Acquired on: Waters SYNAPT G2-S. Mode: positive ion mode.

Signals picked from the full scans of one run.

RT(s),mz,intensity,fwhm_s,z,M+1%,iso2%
735,229.137,9.1e2,9,-,-,-
735,191.139,8.9e2,39,-,-,-
737,790.583,1.8e3,7,-,-,-
737,181.117,1.4e3,9,-,-,-
740,702.525,8.8e3,7,1,43,-
740,746.554,3.5e3,13,1,33,-
740,623.472,1.7e3,11,2,43,-
742,658.496,1.1e4,9,1,37,-
742,679.424,1.2e3,6,-,-,-
742,854.622,1.1e3,8,-,-,-
742,378.266,8.3e2,13,-,-,-
742,663.449,7.4e2,9,-,-,-
744,575.118,1.7e4,8,1,29,-
744,614.467,1.2e4,8,1,34,-
744,592.146,1.2e4,8,1,32,-
744,597.102,7.3e3,8,1,35,-
744,613.077,4.7e3,8,-,-,-
744,437.211,8.9e2,19,-,-,-
746,570.438,1.1e4,8,1,32,6
746,766.560,3.7e3,11,1,35,-
746,810.591,2.7e3,10,-,-,-
746,509.381,1.3e3,6,-,-,-
748,526.408,8.4e3,9,1,32,-
748,227.198,5.8e3,13,1,14,-
748,482.379,4.4e3,9,1,33,-
748,722.531,3.5e3,9,1,36,-
748,579.443,2.0e3,13,2,61,-
748,547.339,1.1e3,6,-,-,-
748,281.247,1.0e3,13,-,-,-
748,550.446,9.3e2,25,-,-,-
748,465.353,8.8e2,9,-,-,-
748,427.288,8.1e2,24,-,-,-
748,399.282,7.8e2,24,-,-,-
750,678.503,3.1e3,11,1,49,-
750,438.351,1.2e3,9,-,-,-
750,369.356,8.0e2,45,-,-,-
750,702.517,7.7e2,13,-,-,-
750,321.242,7.7e2,28,-,-,-
750,173.128,7.5e2,18,-,-,-
753,228.229,3.2e3,9,-,-,-
753,634.472,2.6e3,9,1,49,-
753,557.430,1.8e3,11,-,-,-
755,283.225,4.8e3,9,1,25,-
755,546.415,3.9e3,9,1,26,-
755,327.253,3.3e3,9,-,-,-
755,502.386,3.2e3,11,1,33,-
755,270.278,2.8e3,9,-,-,-
755,117.063,2.7e3,13,-,-,-
755,590.445,2.2e3,13,-,-,-
755,315.178,2.0e3,19,-,-,-
755,151.091,1.9e3,11,-,-,-
755,349.299,1.4e3,9,-,-,-
755,485.359,1.2e3,6,-,-,-
755,343.227,1.1e3,11,-,-,-
757,375.255,1.6e3,11,-,-,-
757,458.358,1.5e3,11,-,-,-
757,441.330,1.5e3,11,-,-,-
757,397.301,1.3e3,15,-,-,-
757,227.125,1.0e3,20,-,-,-
757,273.221,9.2e2,32,-,-,-
757,329.189,8.0e2,26,-,-,-
757,291.232,7.9e2,34,-,-,-
757,347.202,7.3e2,11,-,-,-
759,331.227,5.0e3,11,-,-,-
759,425.222,4.6e3,7,-,-,-
759,313.215,2.7e3,13,-,-,-
759,535.414,1.3e3,11,2,75,-
759,183.096,7.7e2,16,-,-,-
759,121.058,7.5e2,13,-,-,-
761,522.610,3.9e3,20,1,38,-
761,708.588,2.4e3,24,-,-,-
761,614.504,1.1e3,11,-,-,-
761,229.139,9.0e2,60,-,-,-
765,513.398,1.3e3,12,-,-,-
765,664.543,8.3e2,11,-,-,-
766,719.556,8.8e2,18,-,-,-
766,382.229,8.0e2,18,-,-,-
768,309.205,7.6e3,7,-,-,-
768,688.446,2.4e3,7,-,-,-
768,644.416,2.1e3,7,-,-,-
768,709.590,9.6e2,14,-,-,-
768,483.376,8.9e2,14,-,-,-
768,818.392,7.9e2,16,-,-,-
770,243.882,1.6e3,106,-,-,-
770,760.609,1.1e3,11,-,-,-
770,399.332,1.0e3,16,-,-,-
770,491.385,9.4e2,18,-,-,-
770,482.872,8.0e2,7,-,-,-
772,115.957,1.7e3,45,-,-,-
772,90.500,1.4e3,43,-,-,-
772,598.438,1.4e3,9,-,-,-
772,113.957,1.3e3,39,-,-,-
772,928.735,1.1e3,17,1,45,-
772,245.878,9.8e2,24,-,-,-
772,78.992,9.4e2,45,-,-,-
772,117.953,7.5e2,26,-,-,-
774,139.982,1.0e4,83,-,-,-
774,141.977,4.5e3,70,1,14,18
774,144.976,2.0e3,119,-,-,-
774,101.957,1.2e3,37,-,-,-
